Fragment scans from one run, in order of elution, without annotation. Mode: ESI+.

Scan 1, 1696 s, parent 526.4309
<pre>
(133.0847, 94)
(283.1759, 89)
(327.2021, 1000)
(328.2095, 131)
(388.3560, 91)
(509.3978, 187)
(510.4062, 48)
(524.5588, 56)
</pre>

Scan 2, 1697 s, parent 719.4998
<pre>
(95.0834, 244)
(133.0915, 355)
(270.7037, 556)
(274.1639, 517)
(279.6992, 256)
(281.1129, 248)
(285.2728, 752)
(286.2791, 303)
(301.1409, 226)
(307.2705, 440)
(317.7068, 461)
(320.1635, 256)
(320.2432, 235)
(327.7611, 312)
(328.2643, 312)
(329.2971, 620)
(333.2835, 209)
(342.0018, 209)
(350.2812, 534)
(353.2245, 479)
(372.8991, 380)
(409.2759, 218)
(447.3998, 214)
(500.3660, 256)
(509.3674, 222)
(524.4087, 235)
(543.2839, 244)
(564.3685, 209)
(627.4505, 265)
(638.6577, 222)
(672.9821, 214)
(676.8212, 252)
(682.4212, 286)
(710.9702, 295)
(717.5666, 269)
(719.5073, 1000)
</pre>

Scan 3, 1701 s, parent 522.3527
<pre>
(97.0626, 66)
(101.0554, 53)
(117.0962, 92)
(123.0514, 32)
(255.2256, 47)
(266.1115, 34)
(270.0774, 241)
(271.0801, 51)
(271.2537, 34)
(283.2606, 41)
(288.0909, 324)
(294.1443, 42)
(298.3622, 36)
(300.0797, 63)
(308.1623, 60)
(312.1135, 32)
(322.1794, 34)
(327.2062, 47)
(345.0897, 38)
(367.2641, 36)
(374.1169, 32)
(392.2567, 107)
(404.1277, 71)
(405.3495, 37)
(407.2944, 60)
(425.3186, 41)
(447.2912, 64)
(447.9691, 39)
(462.3372, 227)
(463.3569, 124)
(487.3090, 38)
(505.3181, 72)
(519.4361, 127)
(520.1851, 329)
(520.3483, 59)
(522.3561, 1000)
</pre>

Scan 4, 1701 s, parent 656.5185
<pre>
(100.0753, 64)
(101.0682, 86)
(105.0631, 64)
(131.0661, 64)
(147.0874, 77)
(159.1375, 77)
(273.1248, 77)
(293.0492, 120)
(309.2050, 62)
(315.1262, 79)
(330.2003, 85)
(365.2381, 82)
(371.2003, 64)
(381.1613, 72)
(390.7625, 75)
(410.3191, 77)
(417.3125, 67)
(459.2828, 397)
(460.2696, 105)
(478.3001, 70)
(506.7093, 66)
(511.4638, 86)
(512.4331, 87)
(584.2563, 80)
(622.4700, 64)
(626.4473, 64)
(637.4572, 65)
(638.5112, 291)
(639.3153, 171)
(639.5159, 166)
(640.3228, 172)
(640.4950, 107)
(641.4875, 134)
(653.3627, 112)
(654.4935, 122)
(656.5141, 1000)
</pre>

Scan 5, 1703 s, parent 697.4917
<pre>
(117.0754, 283)
(141.1049, 251)
(182.0959, 273)
(287.2406, 251)
(297.2180, 342)
(305.7754, 326)
(308.2620, 348)
(309.3048, 299)
(328.2604, 358)
(328.7545, 273)
(329.2974, 781)
(351.1451, 642)
(352.1471, 412)
(353.2177, 546)
(357.1614, 358)
(358.1360, 364)
(363.2756, 321)
(371.8010, 358)
(373.1192, 262)
(383.7977, 262)
(398.3462, 305)
(426.3057, 257)
(435.3532, 283)
(473.3237, 278)
(502.3246, 289)
(503.3050, 337)
(523.4684, 412)
(633.4211, 257)
(637.4548, 374)
(659.1564, 257)
(688.9964, 401)
(689.4872, 492)
(694.7458, 257)
(695.3239, 369)
(695.4985, 278)
(697.4936, 1000)
</pre>

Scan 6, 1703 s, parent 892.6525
<pre>
(105.0678, 232)
(116.0790, 232)
(261.0882, 221)
(270.0303, 1000)
(271.0314, 458)
(307.2591, 184)
(322.3394, 226)
(325.2811, 179)
(352.1185, 147)
(355.2608, 221)
(357.1405, 589)
(369.1465, 189)
(376.1902, 184)
(403.2027, 153)
(427.1373, 189)
(436.1696, 142)
(441.2986, 163)
(472.3189, 189)
(473.8478, 211)
(480.4922, 258)
(484.3374, 137)
(486.2828, 253)
(496.2964, 142)
(501.2584, 142)
(507.2992, 158)
(560.5018, 200)
(563.3556, 168)
(580.3976, 279)
(584.1664, 158)
(609.3579, 184)
(614.3494, 205)
(635.4006, 211)
(691.3147, 168)
(726.4648, 221)
(751.3665, 195)
(761.4016, 237)
</pre>

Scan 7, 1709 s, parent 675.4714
<pre>
(97.0587, 67)
(109.0906, 77)
(115.0969, 79)
(262.1940, 80)
(265.1668, 129)
(285.2692, 128)
(285.3499, 75)
(288.1740, 61)
(296.2018, 70)
(309.1906, 200)
(327.7581, 113)
(329.3139, 239)
(330.2055, 1000)
(331.2076, 160)
(347.2186, 62)
(353.2326, 144)
(357.1773, 97)
(359.1543, 65)
(365.1816, 85)
(379.3325, 250)
(397.3387, 114)
(398.1830, 87)
(417.3880, 76)
(429.2828, 69)
(485.3129, 71)
(563.2870, 61)
(573.3895, 77)
(621.4073, 83)
(625.3691, 72)
(655.4866, 91)
(658.9383, 86)
(659.4588, 108)
(661.4489, 91)
(666.9637, 83)
(673.5166, 130)
(675.4699, 223)
</pre>

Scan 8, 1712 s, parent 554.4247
<pre>
(133.0826, 34)
(255.2311, 1000)
(256.2336, 229)
(299.2765, 44)
(371.2196, 35)
(377.3193, 59)
(387.3047, 42)
(422.2372, 37)
(537.3991, 299)
(538.3975, 65)
(552.3197, 90)
(552.5810, 118)
(554.4231, 144)
</pre>

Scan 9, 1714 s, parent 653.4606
<pre>
(89.0551, 365)
(130.0427, 1000)
(131.0758, 151)
(160.1080, 151)
(216.1297, 160)
(265.1646, 248)
(281.1474, 151)
(284.2131, 195)
(285.3015, 258)
(291.2088, 176)
(301.2441, 154)
(303.1695, 204)
(306.2052, 189)
(329.2991, 812)
(330.3110, 208)
(333.1732, 154)
(340.1861, 204)
(347.2344, 164)
(353.2223, 289)
(357.1356, 381)
(367.2608, 160)
(371.7722, 223)
(377.1968, 151)
(452.3812, 242)
(455.2960, 157)
(461.3647, 151)
(465.3258, 154)
(546.3298, 189)
(619.4256, 179)
(622.9122, 173)
(636.5294, 220)
(641.4572, 160)
(645.4659, 151)
(651.4609, 255)
(651.5433, 299)
(651.9240, 182)
</pre>

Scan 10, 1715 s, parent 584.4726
<pre>
(105.0595, 190)
(109.1114, 173)
(133.0856, 232)
(229.2124, 198)
(273.2519, 253)
(278.1735, 177)
(293.1943, 173)
(301.1336, 177)
(305.1527, 169)
(313.3145, 177)
(333.2750, 169)
(335.2904, 527)
(371.2622, 177)
(375.3053, 700)
(376.4446, 203)
(386.3121, 173)
(396.3349, 186)
(400.1425, 215)
(426.3128, 245)
(439.2692, 228)
(440.3258, 198)
(450.2769, 219)
(455.3559, 186)
(501.3420, 215)
(502.8795, 245)
(510.3988, 194)
(515.3386, 173)
(534.4747, 190)
(549.4185, 186)
(551.4832, 181)
(555.3585, 190)
(567.4261, 962)
(568.4526, 177)
(582.3266, 342)
(582.6182, 1000)
(584.4797, 831)
</pre>

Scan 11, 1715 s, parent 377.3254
<pre>
(98.9859, 277)
(102.0444, 277)
(105.0675, 324)
(111.1152, 324)
(112.0474, 480)
(113.0294, 216)
(242.9953, 324)
(251.0428, 1000)
(252.0618, 311)
(264.1291, 263)
(273.1928, 372)
(283.0941, 236)
(292.0787, 176)
(299.8596, 101)
(304.2134, 270)
(308.3224, 324)
(322.1156, 128)
(324.7945, 176)
(325.2894, 182)
(325.6886, 61)
(326.2256, 223)
(327.2584, 216)
(334.8820, 61)
(335.1501, 243)
(338.9380, 68)
(340.2983, 426)
(346.2621, 41)
(353.1793, 277)
(357.3218, 324)
(359.4157, 122)
(362.1496, 243)
(375.2692, 709)
</pre>

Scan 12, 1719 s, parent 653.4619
<pre>
(133.0823, 838)
(163.0722, 258)
(252.1440, 262)
(265.1590, 275)
(271.2032, 249)
(273.7482, 458)
(283.1760, 454)
(285.2868, 393)
(285.7282, 284)
(288.6940, 266)
(296.1956, 236)
(301.7029, 249)
(309.1931, 542)
(329.3055, 1000)
(346.0667, 271)
(349.7689, 384)
(353.2119, 760)
(367.2620, 485)
(398.2429, 297)
(408.2784, 231)
(427.3505, 231)
(434.1696, 210)
(479.3746, 310)
(496.4141, 218)
(537.5013, 428)
(548.3121, 236)
(568.4550, 231)
(598.1974, 240)
(604.4661, 297)
(617.3461, 240)
(636.4938, 349)
(637.5198, 319)
(639.4958, 406)
(646.4542, 275)
(651.2408, 245)
(651.4594, 402)
</pre>

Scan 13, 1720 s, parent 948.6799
<pre>
(101.0583, 1000)
(102.0538, 162)
(271.1265, 134)
(294.9110, 190)
(307.2964, 95)
(311.3175, 217)
(323.2347, 206)
(335.1732, 178)
(341.2210, 103)
(352.7350, 138)
(357.1404, 190)
(371.2284, 142)
(375.2360, 134)
(392.2590, 221)
(398.3755, 115)
(409.2838, 119)
(424.5215, 217)
(425.2224, 146)
(441.1789, 178)
(506.1431, 99)
(517.3674, 182)
(529.7844, 95)
(544.3151, 154)
(584.2881, 126)
(593.1935, 99)
(596.3275, 99)
(618.5333, 95)
(621.1619, 130)
(633.5364, 178)
(634.4145, 126)
(646.6874, 158)
(673.6846, 134)
(765.7923, 99)
(784.5419, 146)
(818.6021, 99)
(863.3779, 103)
</pre>

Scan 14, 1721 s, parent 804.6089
<pre>
(119.1240, 103)
(133.0840, 98)
(270.0913, 88)
(284.1731, 115)
(301.2848, 93)
(307.2615, 233)
(308.7314, 120)
(319.2727, 110)
(326.2203, 130)
(330.9603, 103)
(354.2014, 108)
(358.1486, 105)
(363.3679, 85)
(373.3259, 145)
(377.2515, 95)
(396.3542, 93)
(405.1651, 108)
(411.3464, 108)
(412.2666, 90)
(421.2729, 113)
(426.2077, 98)
(447.3792, 90)
(457.3761, 85)
(458.4292, 88)
(484.3606, 108)
(495.9713, 110)
(565.2429, 110)
(575.2967, 98)
(587.3592, 193)
(605.3664, 236)
(606.4614, 165)
(679.2278, 90)
(785.4423, 93)
(788.7045, 123)
(789.5770, 130)
(804.6169, 1000)
</pre>

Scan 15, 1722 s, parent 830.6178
<pre>
(97.0614, 185)
(105.0790, 105)
(110.0728, 118)
(117.0899, 144)
(133.0799, 72)
(153.1487, 108)
(309.2704, 111)
(310.2966, 121)
(338.2405, 108)
(370.0812, 69)
(376.1262, 93)
(378.2337, 77)
(383.9279, 69)
(387.2120, 87)
(395.3266, 111)
(400.2975, 95)
(407.1488, 90)
(414.0965, 90)
(439.1190, 77)
(439.3015, 87)
(449.2711, 95)
(455.3221, 95)
(493.4347, 85)
(566.2644, 82)
(607.9203, 95)
(617.4836, 113)
(692.3278, 149)
(727.4363, 90)
(777.3652, 72)
(779.2896, 82)
(793.6469, 103)
(796.4718, 75)
(814.6138, 154)
(816.8487, 87)
(826.9990, 75)
(830.6219, 1000)
</pre>

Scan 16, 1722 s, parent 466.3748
<pre>
(105.0648, 33)
(255.2328, 1000)
(256.2367, 209)
(449.3390, 72)
</pre>

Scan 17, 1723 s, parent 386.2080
<pre>
(101.0520, 16)
(105.0624, 29)
(118.0749, 13)
(132.0742, 15)
(133.0848, 14)
(147.1098, 11)
(157.1010, 11)
(169.1643, 13)
(269.1614, 12)
(284.1012, 14)
(285.1143, 13)
(285.1859, 15)
(286.1232, 28)
(291.3127, 11)
(300.1479, 11)
(301.1603, 18)
(312.1690, 17)
(321.3096, 13)
(322.3087, 16)
(324.1355, 12)
(326.1473, 12)
(328.1703, 201)
(329.1687, 27)
(338.1426, 12)
(342.1880, 259)
(343.1969, 90)
(351.3222, 11)
(354.1935, 15)
(356.1642, 19)
(358.2417, 19)
(359.2146, 36)
(360.2287, 12)
(370.2016, 21)
(372.1928, 11)
(384.2624, 34)
(386.2090, 1000)
</pre>

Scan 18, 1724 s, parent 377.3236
<pre>
(94.9916, 228)
(95.0486, 265)
(110.8523, 74)
(118.0766, 259)
(118.9756, 90)
(130.1559, 270)
(132.9777, 85)
(133.0869, 201)
(151.1251, 111)
(152.0660, 450)
(173.1339, 270)
(216.2581, 85)
(235.0357, 122)
(251.0488, 1000)
(252.0409, 143)
(253.0563, 196)
(255.2218, 259)
(289.1266, 190)
(301.2137, 143)
(305.2851, 217)
(307.1583, 233)
(313.0085, 74)
(319.2833, 206)
(323.2886, 127)
(329.2800, 317)
(335.1690, 423)
(348.1215, 222)
(348.2297, 238)
(350.1622, 153)
(357.1366, 90)
(359.1819, 196)
(359.3529, 228)
(360.9024, 116)
(361.2903, 312)
(375.1516, 222)
(375.3008, 217)
</pre>

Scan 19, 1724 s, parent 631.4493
<pre>
(105.0765, 40)
(109.1025, 45)
(119.0861, 36)
(123.1126, 44)
(133.0910, 59)
(285.2772, 159)
(291.2351, 34)
(295.6803, 69)
(309.1996, 40)
(327.2029, 55)
(329.3082, 133)
(337.2105, 40)
(349.7761, 52)
(353.2224, 67)
(386.2136, 56)
(391.3425, 42)
(393.7927, 34)
(395.3635, 418)
(396.3703, 209)
(397.3808, 65)
(411.2857, 38)
(413.3753, 1000)
(414.3807, 788)
(415.3812, 109)
(416.3939, 36)
(431.3847, 90)
(432.3919, 61)
(459.3001, 31)
(485.3091, 39)
(505.3946, 31)
(549.4565, 32)
(613.4430, 31)
(615.4415, 85)
(628.4926, 32)
(629.5323, 76)
</pre>

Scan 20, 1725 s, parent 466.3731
<pre>
(255.2322, 1000)
(256.2323, 190)
(257.2525, 37)
(449.3265, 31)
(464.5147, 31)
(466.3724, 32)
</pre>

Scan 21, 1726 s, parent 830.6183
<pre>
(116.0743, 59)
(145.1900, 52)
(279.0849, 80)
(291.2163, 105)
(298.1927, 73)
(307.2711, 76)
(311.2287, 52)
(316.0751, 67)
(331.2399, 62)
(344.2198, 67)
(387.2296, 80)
(395.2908, 61)
(397.3271, 98)
(407.3197, 62)
(418.1154, 58)
(419.1603, 67)
(424.4396, 68)
(427.2397, 53)
(483.3639, 61)
(508.1466, 68)
(519.0548, 53)
(564.5610, 53)
(582.4479, 64)
(586.3177, 52)
(609.4374, 53)
(628.2451, 50)
(665.3843, 55)
(691.2866, 50)
(737.5162, 76)
(813.6101, 150)
(814.6007, 156)
(815.4466, 56)
(815.6184, 79)
(817.0287, 49)
(828.1874, 53)
(830.6195, 1000)
</pre>

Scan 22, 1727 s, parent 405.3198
<pre>
(95.0806, 244)
(101.0547, 199)
(106.0685, 263)
(109.1101, 147)
(111.0070, 263)
(112.0053, 365)
(129.0157, 628)
(130.0205, 218)
(253.1072, 308)
(255.2297, 1000)
(255.9945, 167)
(256.1064, 173)
(256.2272, 558)
(259.2149, 205)
(269.1844, 282)
(270.0460, 167)
(271.0632, 385)
(271.2152, 173)
(273.2942, 199)
(278.2134, 295)
(288.0870, 455)
(295.1978, 128)
(305.0445, 212)
(305.2291, 314)
(311.2234, 186)
(318.2038, 135)
(325.3456, 231)
(334.1941, 199)
(360.2997, 231)
(362.7993, 128)
(363.3060, 244)
(364.2654, 135)
(369.2776, 340)
(388.3583, 141)
(403.2329, 212)
(403.4064, 295)
</pre>

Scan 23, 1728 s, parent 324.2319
<pre>
(93.0694, 5)
(129.0645, 11)
(130.0664, 29)
(131.0741, 6)
(154.0759, 9)
(156.0836, 9)
(168.0746, 10)
(296.2275, 32)
(297.2303, 10)
(322.2331, 9)
(322.6912, 5)
(324.2329, 1000)
</pre>

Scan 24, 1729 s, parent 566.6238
<pre>
(108.0916, 14)
(111.0649, 9)
(117.1207, 9)
(119.0862, 9)
(121.0688, 10)
(133.0836, 14)
(186.9004, 8)
(256.2553, 32)
(257.2578, 16)
(272.1827, 8)
(273.1576, 10)
(282.2993, 9)
(283.1823, 13)
(284.2690, 10)
(296.3387, 28)
(298.3456, 98)
(299.3523, 34)
(314.1963, 9)
(314.3422, 23)
(315.3054, 12)
(327.1960, 15)
(357.1443, 27)
(371.2215, 39)
(377.1859, 10)
(433.2312, 12)
(465.3645, 9)
(480.5061, 11)
(550.5179, 9)
(551.4300, 11)
(553.4253, 114)
(563.7167, 19)
(563.8467, 9)
(564.3265, 18)
(564.6053, 94)
(564.8040, 10)
(566.6205, 1000)
</pre>

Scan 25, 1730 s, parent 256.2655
<pre>
(95.0810, 8)
(100.0784, 6)
(102.0878, 117)
(103.0965, 9)
(107.0765, 6)
(116.1044, 14)
(119.0965, 8)
(121.1083, 5)
(125.1285, 7)
(145.0975, 5)
(149.1316, 6)
(188.7842, 6)
(256.2634, 1000)
</pre>

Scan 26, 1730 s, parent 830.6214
<pre>
(99.0844, 32)
(107.0848, 25)
(111.0627, 28)
(157.1704, 34)
(273.1979, 43)
(274.2203, 29)
(281.1675, 27)
(283.2244, 28)
(284.6980, 35)
(291.0977, 32)
(291.2035, 25)
(307.2526, 49)
(316.1211, 42)
(329.1071, 26)
(331.2462, 78)
(332.2516, 30)
(336.1794, 26)
(349.2877, 26)
(357.1566, 85)
(362.3515, 34)
(377.2889, 28)
(382.3067, 44)
(393.2461, 28)
(416.2027, 36)
(483.3016, 25)
(524.3723, 33)
(691.2704, 37)
(699.4825, 31)
(713.4087, 32)
(744.1039, 28)
(813.5816, 97)
(814.5901, 67)
(815.6237, 56)
(826.7507, 27)
(828.9352, 58)
(830.6242, 1000)
</pre>

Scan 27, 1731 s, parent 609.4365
<pre>
(115.0507, 199)
(119.1010, 203)
(133.0834, 1000)
(134.0864, 244)
(265.1786, 267)
(267.1939, 271)
(283.1865, 256)
(285.2834, 854)
(296.2302, 195)
(305.2440, 211)
(309.1877, 917)
(323.2430, 297)
(327.1954, 316)
(327.7550, 286)
(329.3035, 304)
(338.2168, 188)
(340.2824, 267)
(353.2453, 440)
(371.2257, 368)
(377.1023, 211)
(395.2351, 195)
(397.2389, 771)
(435.3548, 274)
(441.2917, 406)
(459.2708, 380)
(480.4551, 226)
(487.3112, 301)
(504.3576, 256)
(529.3161, 229)
(547.3138, 259)
(593.4710, 274)
(607.3854, 380)
</pre>

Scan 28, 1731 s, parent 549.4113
<pre>
(87.0345, 249)
(95.0437, 219)
(97.0472, 239)
(109.1229, 205)
(117.1058, 444)
(118.0732, 234)
(153.1025, 239)
(257.3188, 244)
(262.1964, 283)
(278.2291, 263)
(279.2620, 210)
(284.3298, 312)
(291.2124, 1000)
(293.3152, 200)
(300.0829, 210)
(308.2896, 307)
(349.2662, 522)
(350.2572, 625)
(350.3671, 219)
(405.3720, 215)
(407.2926, 380)
(422.2268, 581)
(447.1764, 195)
(460.3262, 215)
(463.2213, 215)
(465.3784, 219)
(501.2241, 210)
(506.4499, 273)
(531.3557, 322)
(546.5114, 517)
(547.0622, 200)
(547.2642, 332)
(547.5111, 307)
</pre>

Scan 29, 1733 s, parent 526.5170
<pre>
(91.0467, 10)
(102.0893, 42)
(105.0666, 7)
(106.0840, 6)
(133.0860, 15)
(177.1124, 6)
(270.0396, 5)
(270.2785, 70)
(271.2712, 32)
(272.2630, 8)
(283.2633, 81)
(284.2633, 9)
(288.2817, 11)
(309.1921, 8)
(315.3022, 9)
(327.1993, 69)
(328.2028, 17)
(335.2142, 5)
(389.1235, 6)
(465.3832, 6)
(491.3152, 7)
(509.4083, 78)
(510.4047, 29)
(523.5367, 11)
(524.3578, 5)
(524.5739, 35)
(526.5172, 1000)
</pre>

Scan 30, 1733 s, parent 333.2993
<pre>
(83.9956, 330)
(95.0790, 183)
(97.0590, 391)
(105.0717, 678)
(113.0331, 70)
(117.0900, 348)
(120.0612, 348)
(130.0373, 304)
(131.0391, 330)
(152.1559, 452)
(181.8024, 209)
(208.1936, 130)
(254.9627, 122)
(255.2228, 1000)
(256.7241, 113)
(258.2344, 417)
(265.1662, 113)
(279.0021, 113)
(279.2389, 261)
(282.2684, 130)
(289.9803, 139)
(290.1491, 226)
(296.8664, 183)
(308.7646, 235)
(315.2668, 304)
(316.1926, 217)
(316.7353, 139)
(317.2472, 226)
(319.8552, 139)
(331.2217, 504)
(331.3001, 278)
</pre>

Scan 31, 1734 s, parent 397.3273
<pre>
(91.0481, 103)
(92.0432, 69)
(93.0639, 77)
(98.0873, 75)
(107.0947, 116)
(109.0973, 120)
(117.0629, 67)
(119.1141, 56)
(135.0799, 56)
(229.1519, 83)
(234.0526, 64)
(251.0403, 89)
(252.0370, 67)
(273.0201, 58)
(277.2066, 413)
(283.2203, 236)
(284.2337, 155)
(292.2019, 53)
(295.0756, 58)
(295.2226, 456)
(296.2241, 181)
(299.1596, 58)
(319.3030, 70)
(321.3058, 53)
(335.3934, 59)
(357.1460, 1000)
(358.1512, 203)
(359.2646, 95)
(363.3323, 70)
(375.1479, 50)
(378.3480, 70)
(379.3047, 116)
(380.3398, 100)
(381.3129, 100)
(382.2851, 145)
(383.3152, 69)
</pre>

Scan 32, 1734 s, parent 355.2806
<pre>
(62.9899, 8)
(91.0567, 14)
(93.0553, 6)
(105.0637, 10)
(128.1042, 8)
(136.1094, 6)
(257.1714, 8)
(270.0295, 8)
(282.1471, 7)
(291.1556, 8)
(293.2988, 6)
(296.3042, 7)
(301.2926, 14)
(303.2766, 5)
(309.3356, 7)
(310.1861, 7)
(312.2288, 10)
(313.1848, 11)
(319.2971, 14)
(320.3147, 7)
(320.3948, 11)
(320.8846, 6)
(321.2816, 21)
(322.3064, 5)
(325.3407, 7)
(326.8901, 10)
(336.1890, 7)
(337.2852, 16)
(338.2577, 11)
(338.3524, 12)
(339.3073, 14)
(353.1666, 9)
(355.2820, 1000)
</pre>

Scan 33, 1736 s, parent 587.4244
<pre>
(105.0710, 196)
(111.1121, 259)
(130.0375, 349)
(131.0972, 190)
(133.0928, 322)
(199.1109, 184)
(265.1585, 178)
(273.2420, 259)
(279.1367, 199)
(283.1662, 277)
(285.2772, 621)
(291.2513, 268)
(306.1416, 196)
(309.1972, 563)
(317.2642, 214)
(324.2195, 214)
(329.2986, 419)
(330.3066, 259)
(371.2281, 340)
(373.3288, 193)
(376.1107, 178)
(397.2463, 352)
(398.2507, 199)
(399.3047, 175)
(415.2737, 169)
(427.2972, 1000)
(428.3111, 196)
(435.3665, 208)
(449.3233, 190)
(461.3852, 190)
(471.4978, 172)
(552.4592, 184)
(569.4673, 184)
(571.4297, 223)
(584.5211, 187)
(585.3639, 235)
</pre>

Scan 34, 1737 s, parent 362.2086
<pre>
(99.0408, 198)
(105.0721, 148)
(107.0692, 119)
(108.0433, 346)
(109.1122, 218)
(120.0769, 255)
(121.0751, 226)
(126.0591, 189)
(127.0528, 193)
(203.0622, 111)
(232.0589, 185)
(234.2117, 152)
(250.0628, 128)
(251.0841, 181)
(256.1640, 148)
(272.0960, 128)
(283.2574, 115)
(285.2124, 148)
(294.1707, 169)
(296.9661, 132)
(300.7538, 99)
(301.2792, 119)
(304.1749, 115)
(306.1551, 173)
(311.1713, 189)
(313.3016, 169)
(315.1386, 202)
(326.2511, 169)
(327.2329, 123)
(329.2812, 140)
(331.1211, 115)
(345.3011, 128)
(347.3046, 156)
(359.8014, 103)
(360.1371, 148)
(360.3613, 1000)
</pre>

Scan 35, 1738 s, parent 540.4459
<pre>
(95.0826, 35)
(117.0921, 37)
(263.2317, 31)
(273.2414, 126)
(284.0940, 35)
(292.0569, 78)
(327.1834, 41)
(331.2827, 44)
(332.2827, 34)
(389.3212, 32)
(426.1188, 31)
(494.2752, 31)
(519.2789, 32)
(522.2621, 211)
(523.3058, 56)
(524.4048, 35)
(537.5706, 274)
(538.5883, 1000)
</pre>

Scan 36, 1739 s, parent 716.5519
<pre>
(109.1110, 34)
(129.0808, 35)
(133.1037, 52)
(292.1129, 36)
(308.2594, 35)
(309.2032, 39)
(313.7093, 40)
(316.1197, 126)
(333.2924, 49)
(336.1762, 57)
(340.3120, 42)
(345.3048, 48)
(355.2756, 54)
(357.1608, 253)
(358.1661, 40)
(405.3083, 38)
(415.2575, 49)
(441.2826, 46)
(442.2684, 47)
(447.2766, 40)
(459.3268, 87)
(461.2568, 50)
(469.4152, 36)
(499.3200, 97)
(517.3198, 480)
(518.3402, 88)
(524.4552, 41)
(550.9476, 52)
(583.4195, 37)
(675.5934, 44)
(699.5124, 146)
(700.5300, 65)
(701.5446, 40)
(714.4023, 77)
(714.5903, 65)
(716.5536, 1000)
</pre>

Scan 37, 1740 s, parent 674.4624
<pre>
(105.0663, 182)
(107.0466, 188)
(115.0793, 222)
(267.1295, 492)
(293.6940, 106)
(301.2702, 199)
(309.2058, 164)
(313.1794, 120)
(316.1254, 119)
(323.1875, 766)
(330.2061, 998)
(331.2103, 108)
(357.1491, 213)
(360.1529, 131)
(375.2270, 119)
(379.3322, 562)
(397.3491, 164)
(415.1762, 312)
(433.1912, 208)
(471.2324, 148)
(473.3035, 176)
(474.2862, 127)
(489.2509, 654)
(490.2664, 262)
(491.2646, 187)
(525.3714, 230)
(527.3029, 162)
(528.2903, 134)
(545.3069, 1000)
(546.3241, 517)
(601.3650, 141)
(617.3099, 154)
(655.4910, 169)
(659.4467, 283)
(660.4661, 157)
(672.5377, 860)
</pre>

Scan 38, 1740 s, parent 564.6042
<pre>
(95.0954, 10)
(109.0839, 16)
(164.1332, 11)
(170.0925, 11)
(255.1150, 11)
(281.2849, 45)
(282.0706, 13)
(282.2840, 30)
(283.2723, 18)
(285.2820, 23)
(296.3203, 48)
(298.3447, 74)
(299.3462, 25)
(307.2591, 12)
(310.3231, 14)
(311.2228, 11)
(312.3250, 112)
(313.3245, 27)
(314.3380, 12)
(316.1721, 12)
(320.1541, 11)
(329.3063, 22)
(357.1420, 49)
(391.3326, 14)
(421.1415, 15)
(426.3091, 15)
(431.2047, 13)
(445.3283, 11)
(522.4084, 12)
(546.3259, 12)
(547.3047, 13)
(561.4321, 18)
(561.9252, 11)
(562.4002, 16)
(562.5787, 106)
(564.6062, 1000)
</pre>

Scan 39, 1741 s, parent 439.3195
<pre>
(103.0535, 84)
(105.0722, 112)
(107.0910, 69)
(108.0693, 51)
(109.0947, 114)
(110.0558, 55)
(119.0812, 62)
(128.0710, 48)
(130.0656, 449)
(133.0833, 162)
(149.0177, 92)
(158.0618, 287)
(177.1078, 46)
(282.2771, 87)
(310.3342, 47)
(324.0889, 62)
(339.2813, 51)
(348.0755, 60)
(355.3653, 54)
(357.1473, 414)
(357.3032, 64)
(358.1521, 159)
(361.3018, 63)
(366.3326, 78)
(371.4548, 48)
(380.1318, 73)
(384.3393, 56)
(386.3237, 68)
(398.1928, 46)
(400.1649, 71)
(403.3225, 81)
(404.3105, 90)
(405.3432, 79)
(422.3494, 84)
(423.3282, 84)
(437.3187, 1000)
</pre>

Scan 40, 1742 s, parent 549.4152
<pre>
(107.0802, 109)
(110.0570, 80)
(115.0732, 304)
(117.0898, 1000)
(118.0927, 103)
(119.0858, 406)
(133.0658, 172)
(237.2181, 86)
(262.1949, 106)
(266.0421, 81)
(291.2155, 607)
(291.7404, 84)
(292.2279, 98)
(297.0410, 95)
(309.2219, 120)
(327.1878, 86)
(349.2675, 257)
(357.1491, 81)
(367.2631, 127)
(397.2802, 140)
(403.2316, 103)
(407.3056, 679)
(408.3060, 89)
(425.3071, 137)
(433.2951, 80)
(447.2990, 147)
(461.9388, 91)
(465.3536, 333)
(483.3386, 264)
(485.3890, 131)
(505.3279, 91)
(513.4065, 92)
(531.2921, 141)
(546.4186, 180)
(547.3508, 201)
</pre>

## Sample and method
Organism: Bacteria (unidentified marine isolate)
Instrument: micrOTOF-Q II
Sample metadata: insecticidal activity class: C; material: bacterial culture extract; medium: A1 liquid medium; method: C18 reverse phase, ESI positive, micrOTOF-Q II; extract: ethyl acetate
Data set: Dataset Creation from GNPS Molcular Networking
